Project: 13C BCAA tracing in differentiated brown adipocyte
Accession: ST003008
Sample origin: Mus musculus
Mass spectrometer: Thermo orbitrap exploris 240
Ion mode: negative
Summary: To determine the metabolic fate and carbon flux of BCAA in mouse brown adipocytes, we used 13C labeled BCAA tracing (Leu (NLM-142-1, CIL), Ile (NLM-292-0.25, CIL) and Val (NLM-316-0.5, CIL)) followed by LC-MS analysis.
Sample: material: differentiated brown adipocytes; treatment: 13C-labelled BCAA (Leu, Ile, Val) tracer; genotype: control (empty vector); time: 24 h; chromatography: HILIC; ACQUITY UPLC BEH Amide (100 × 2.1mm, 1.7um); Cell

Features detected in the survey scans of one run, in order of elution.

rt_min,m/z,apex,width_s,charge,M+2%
6.26,508.964,7.6e4,7,1,-
6.27,223.020,4.0e5,8,-,-
6.27,305.023,2.4e5,7,1,-
6.29,108.012,7.4e5,3,-,-
6.29,223.028,3.8e5,5,1,-
6.29,163.025,1.3e5,9,-,-
6.29,141.019,1.3e5,4,-,-
6.30,306.040,4.3e5,4,1,11
6.30,272.019,2.5e5,6,-,-
6.30,187.098,1.2e5,5,-,-
6.30,354.021,9.6e4,3,-,-
6.30,328.022,7.9e4,3,-,-
6.31,190.016,1.2e6,4,1,5
6.31,148.005,1.9e5,5,-,-
6.31,75.036,1.1e5,22,-,-
6.33,88.040,1.2e6,3,-,-
6.33,281.978,1.1e6,4,-,-
6.33,119.976,1.0e6,3,-,-
6.33,254.988,9.8e5,3,-,-
6.33,518.102,9.2e5,3,1,24
6.33,361.104,8.5e5,4,1,-
6.33,124.007,7.9e5,3,-,-
6.33,286.060,7.6e5,4,1,15
6.33,255.009,7.2e5,3,-,-
6.33,385.989,7.2e5,3,-,-
6.33,516.992,6.5e5,3,-,-
6.33,119.035,4.0e5,19,-,-
6.33,321.017,3.9e5,4,-,-
6.33,188.002,3.9e5,4,-,-
6.33,122.976,3.6e5,4,-,-
6.33,295.024,3.2e5,3,-,-
6.33,279.007,3.0e5,4,-,-
6.33,153.982,2.9e5,3,-,-
6.33,452.019,2.8e5,3,-,-
6.33,194.964,2.5e5,3,-,-
6.33,179.056,2.5e5,7,-,-
6.33,137.987,2.4e5,4,-,-
6.33,207.938,2.4e5,3,-,-
6.33,410.008,2.0e5,3,-,-
6.33,324.025,1.8e5,3,-,-
6.33,154.062,1.6e5,5,-,-
6.33,109.012,1.6e5,3,-,-
6.33,205.989,1.3e5,5,-,-
6.33,165.019,1.3e5,7,-,-
6.33,165.971,1.3e5,4,-,-
6.33,79.957,1.3e5,3,-,-
6.33,194.986,1.2e5,4,-,-
6.33,208.985,1.2e5,3,-,-
6.33,292.084,1.2e5,5,-,-
6.33,208.964,1.1e5,4,-,-
6.33,467.993,1.1e5,3,-,-
6.33,112.015,1.1e5,7,-,-
6.33,425.982,1.0e5,3,-,-
6.33,165.053,1.0e5,17,-,-
6.33,283.974,1.0e5,3,-,-
6.33,304.071,9.9e4,3,-,-
6.33,282.977,9.8e4,3,-,-
6.33,336.991,9.5e4,4,-,-
6.33,294.014,9.5e4,3,-,-
6.33,444.148,9.0e4,3,-,-
6.33,551.120,8.8e4,3,-,-
6.34,305.045,6.3e5,6,1,11
6.34,253.039,1.8e5,3,-,-
6.34,330.040,1.5e5,5,-,-
6.34,293.176,1.5e5,6,1,-
6.34,311.099,1.4e5,7,-,-
6.34,230.008,1.3e5,6,-,-
6.34,183.064,1.0e5,7,-,-
6.34,215.104,9.6e4,3,-,-
6.34,166.062,8.8e4,7,-,-
6.36,374.094,9.6e5,4,1,-
6.36,118.051,9.5e5,5,1,-
6.36,130.051,3.3e5,4,-,-
6.36,315.081,3.1e5,4,1,-
6.36,123.902,1.8e5,7,-,-
6.36,133.014,1.7e5,7,-,-
6.36,371.119,1.2e5,4,-,-
6.36,312.011,1.1e5,3,-,-
6.36,190.037,1.1e5,7,-,-
6.36,197.043,1.0e5,4,-,-
6.36,114.936,1.0e5,7,-,-
6.36,240.036,9.7e4,3,-,-
6.36,181.048,9.2e4,6,-,-
6.36,295.980,9.1e4,7,-,-
6.36,398.123,8.9e4,3,-,-
6.36,347.075,8.5e4,4,-,-
6.36,311.954,7.9e4,3,-,-
6.37,146.966,1.1e6,4,-,-
6.37,172.958,6.1e5,4,-,-
6.37,194.906,4.6e5,3,-,-
6.37,115.004,2.7e5,3,-,-
6.37,327.046,2.6e5,3,-,-
6.37,116.929,2.0e5,4,-,-
6.37,235.954,2.0e5,6,-,-
6.37,213.017,1.8e5,3,-,-
6.37,114.020,1.7e5,3,-,-
6.37,94.981,1.5e5,4,-,-
6.37,246.059,1.1e5,2,-,-
6.37,278.001,1.0e5,4,-,-
6.37,154.947,9.7e4,3,-,-
6.37,138.042,9.1e4,7,-,-
6.37,236.953,8.9e4,12,-,-
6.37,232.979,8.2e4,4,-,-
6.38,195.051,1.1e6,4,-,-
6.38,127.001,3.9e5,2,-,-
6.38,181.009,2.7e5,3,-,-
6.38,204.971,2.3e5,3,-,-
6.40,224.023,9.0e5,5,-,-
6.40,286.974,2.5e5,3,-,-
6.40,203.087,8.1e4,2,-,-
6.41,252.047,9.3e5,5,-,-
6.41,119.017,7.6e5,3,-,-
6.41,143.991,7.5e5,3,-,-
6.41,680.958,5.2e5,8,-,-
6.41,239.077,4.8e5,6,-,-
6.41,171.047,4.3e5,6,-,-
6.41,119.035,4.2e5,19,-,-
6.41,598.955,3.4e5,3,-,-
6.41,237.062,2.0e5,5,-,-
6.42,498.056,9.1e5,4,-,-
6.42,416.052,9.0e5,4,-,-
6.42,171.027,8.2e5,6,-,-
6.42,594.990,7.4e5,4,-,-
6.42,223.011,6.5e5,5,-,-
6.42,614.986,6.3e5,7,-,-
6.42,580.059,5.3e5,4,-,-
6.42,696.989,4.7e5,7,-,-
6.42,512.987,4.2e5,6,-,-
6.42,662.062,4.0e5,3,-,-
6.42,480.057,2.5e5,3,-,-
6.42,320.997,2.3e5,7,-,-
6.42,248.997,1.7e5,6,-,-
6.42,283.029,1.0e5,9,-,-
6.44,750.980,1.1e6,4,-,-
6.44,627.976,1.0e6,5,-,-
6.44,891.026,1.0e6,3,-,-
6.44,124.002,9.9e5,6,-,-
6.44,668.977,9.9e5,6,2,-
6.44,844.964,9.2e5,5,-,-
6.44,586.975,8.8e5,6,-,-
6.44,619.020,8.0e5,4,-,-
6.44,635.991,6.5e5,4,-,-
6.44,203.087,5.7e5,4,-,-
6.44,553.988,5.6e5,6,-,-
6.44,803.963,4.7e5,6,-,-
6.44,751.482,4.5e5,5,-,-
6.44,729.975,4.2e5,4,-,-
6.44,331.000,3.2e5,6,-,-
6.44,721.959,3.1e5,6,-,-
6.44,335.034,3.0e5,4,-,-
6.44,96.757,2.9e5,4,-,-
6.44,628.478,2.8e5,5,-,-
6.44,413.003,2.7e5,5,-,-
6.44,73.000,2.6e5,4,-,-
6.44,253.031,2.3e5,5,-,-
6.44,403.000,2.3e5,6,-,-
6.44,774.941,2.2e5,5,-,-
6.44,194.989,1.7e5,7,-,-
6.44,733.941,1.4e5,7,-,-
6.44,201.071,1.3e5,6,-,-
6.45,768.522,9.8e5,3,-,-
6.45,657.498,9.8e5,4,2,-
6.45,739.501,9.5e5,3,2,-
6.45,553.012,9.1e5,5,-,-
6.45,698.500,8.6e5,4,-,-
6.45,604.015,8.5e5,3,2,-
6.45,575.495,8.4e5,5,-,-
6.45,616.496,8.2e5,4,2,-
6.45,873.985,8.0e5,3,-,-
6.45,762.961,7.8e5,6,-,-
6.45,780.502,7.6e5,3,-,-
6.45,821.504,6.4e5,4,2,-
6.45,862.506,6.0e5,3,-,-
6.45,79.450,5.9e5,3,-,-
6.45,645.517,5.9e5,5,-,-
6.45,833.485,5.0e5,3,-,-
6.45,141.026,4.9e5,4,-,-
6.45,778.992,4.9e5,5,-,-
6.45,76.256,4.4e5,3,-,-
6.45,874.487,4.1e5,3,-,-
6.45,860.996,4.0e5,5,-,-
6.45,534.494,3.8e5,5,-,-
6.45,635.015,3.6e5,5,-,-
6.45,885.966,3.4e5,4,-,-
6.45,673.028,2.7e5,3,-,-
6.45,306.021,2.6e5,5,-,-
6.45,595.492,2.6e5,4,-,-
6.45,116.973,2.5e5,6,-,-
6.45,478.975,1.7e5,6,-,-
6.45,546.475,1.4e5,6,-,-
6.47,141.012,9.5e5,7,-,-
6.47,203.074,9.2e5,5,-,-
6.47,545.973,5.4e5,7,-,-
6.47,606.971,4.1e5,5,-,-
6.47,141.010,3.9e5,7,-,-
6.47,82.003,2.9e5,5,-,-
6.47,127.997,2.5e5,6,-,-
6.47,155.033,2.2e5,6,-,-
6.47,884.956,2.0e5,6,-,-
6.47,182.013,1.9e5,8,-,-
